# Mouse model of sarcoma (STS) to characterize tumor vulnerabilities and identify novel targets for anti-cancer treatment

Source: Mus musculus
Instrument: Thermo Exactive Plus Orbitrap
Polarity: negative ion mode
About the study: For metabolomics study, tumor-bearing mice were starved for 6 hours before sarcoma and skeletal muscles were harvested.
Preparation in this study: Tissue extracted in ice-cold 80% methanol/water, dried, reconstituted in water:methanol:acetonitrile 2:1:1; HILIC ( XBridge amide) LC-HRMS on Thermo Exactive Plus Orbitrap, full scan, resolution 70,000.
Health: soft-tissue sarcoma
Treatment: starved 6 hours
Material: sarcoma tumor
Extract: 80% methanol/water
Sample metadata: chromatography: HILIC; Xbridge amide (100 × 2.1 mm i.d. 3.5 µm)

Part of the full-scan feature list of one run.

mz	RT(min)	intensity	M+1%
453.190	7.07	1.5e4	-
296.099	7.07	1.5e4	-
156.067	7.07	1.3e4	-
178.087	7.07	1.2e4	-
409.152	7.07	9.2e3	-
306.077	7.07	7.7e3	-
171.015	7.07	6.9e3	-
371.150	7.09	1.8e5	14
125.001	7.09	4.9e4	-
114.056	7.09	3.2e4	-
410.148	7.09	2.8e4	-
234.976	7.09	2.2e4	-
206.002	7.09	2.1e4	-
358.136	7.09	1.5e4	-
139.051	7.09	1.4e4	-
253.119	7.09	1.4e4	-
347.040	7.09	1.1e4	-
213.124	7.09	1.0e4	-
256.996	7.09	9.8e3	-
224.981	7.09	7.2e3	-
159.030	7.09	7.0e3	-
215.033	7.12	2.3e5	6
179.056	7.12	2.0e5	7
328.108	7.12	1.2e5	12
230.047	7.12	1.1e5	7
176.093	7.12	7.8e4	-
187.109	7.12	6.6e4	-
290.056	7.12	6.0e4	19
306.033	7.12	5.5e4	-
319.077	7.12	3.5e4	-
188.036	7.12	3.4e4	-
113.025	7.12	3.3e4	-
132.982	7.12	2.6e4	-
357.110	7.12	2.2e4	-
264.023	7.12	1.9e4	-
248.045	7.12	1.8e4	-
126.056	7.12	1.6e4	-
102.056	7.12	1.4e4	-
343.038	7.12	1.2e4	-
233.021	7.12	1.2e4	-
160.977	7.12	1.2e4	-
222.012	7.12	1.1e4	-
100.041	7.12	1.0e4	-
149.041	7.12	8.7e3	-
196.054	7.12	8.4e3	-
326.023	7.12	8.3e3	-
227.005	7.12	8.3e3	-
177.041	7.12	8.2e3	-
241.018	7.12	8.2e3	-
216.031	7.12	6.8e3	-
208.000	7.12	6.0e3	-
290.088	7.14	2.2e5	13
159.015	7.14	2.1e5	5
236.992	7.14	1.2e5	-
272.054	7.14	1.0e5	-
227.140	7.14	6.0e4	-
252.066	7.14	5.8e4	-
202.987	7.14	5.7e4	-
232.975	7.14	5.0e4	-
156.991	7.14	4.5e4	-
283.029	7.14	3.8e4	16
221.093	7.14	3.5e4	-
286.060	7.14	3.5e4	-
320.092	7.14	3.5e4	-
274.052	7.14	3.4e4	-
236.078	7.14	3.3e4	-
299.006	7.14	3.2e4	-
195.045	7.14	3.0e4	-
203.104	7.14	2.7e4	-
241.012	7.14	2.5e4	-
237.993	7.14	1.9e4	-
238.990	7.14	1.8e4	-
359.015	7.14	1.8e4	-
143.035	7.14	1.8e4	-
184.048	7.14	1.6e4	-
193.035	7.14	1.6e4	-
258.146	7.14	1.5e4	-
211.039	7.14	1.4e4	-
168.018	7.14	1.4e4	-
173.093	7.14	1.3e4	-
117.004	7.14	1.3e4	-
275.054	7.14	1.3e4	-
209.067	7.14	1.2e4	-
194.982	7.14	1.2e4	-
244.130	7.14	1.1e4	-
242.052	7.14	1.1e4	-
154.947	7.14	1.1e4	-
189.007	7.14	9.9e3	-
261.029	7.14	9.4e3	-
360.036	7.14	9.3e3	-
187.061	7.14	8.8e3	-
173.046	7.14	8.6e3	-
155.046	7.14	8.4e3	-
317.004	7.14	8.3e3	-
198.044	7.14	7.3e3	-
267.110	7.14	7.2e3	-
116.035	7.16	7.1e4	-
220.996	7.16	6.9e4	-
211.001	7.16	5.8e4	-
196.002	7.16	2.3e4	-
